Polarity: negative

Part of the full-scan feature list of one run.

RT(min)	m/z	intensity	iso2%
1.48	315.900	3.0e2	-
1.48	320.902	2.0e2	-
1.48	317.903	2.0e2	-
1.48	314.900	1.8e2	-
1.48	1536.190	1.5e2	-
1.48	406.950	1.4e2	-
1.48	404.946	1.4e2	-
1.48	162.893	1.4e2	-
1.48	1537.213	9.6e1	-
1.48	160.893	8.2e1	-
1.48	687.985	7.4e1	-
1.48	508.931	7.2e1	-
1.48	156.895	6.6e1	-
1.48	1924.299	5.2e1	-
1.48	158.892	5.2e1	-
1.48	161.894	5.1e1	-
1.48	300.890	4.8e1	-
1.48	247.941	3.4e1	-
1.48	546.844	2.9e1	-
1.50	1121.036	4.5e2	-
1.50	675.993	4.2e2	51
1.50	1123.034	3.4e2	-
1.50	673.987	2.9e2	-
1.50	680.979	2.5e2	-
1.50	672.994	2.5e2	-
1.50	674.993	2.1e2	-
1.50	317.899	2.0e2	-
1.50	753.941	1.3e2	-
1.50	1125.035	1.3e2	-
1.50	757.953	8.5e1	-
1.50	749.945	7.2e1	-
1.50	751.947	7.2e1	-
1.50	250.943	7.1e1	-
1.50	403.947	6.2e1	-
1.50	251.904	6.1e1	-
1.50	1248.912	4.2e1	-
1.50	297.886	3.3e1	-
1.51	437.048	3.3e3	-
1.51	439.051	6.3e2	-
1.51	926.002	4.0e2	-
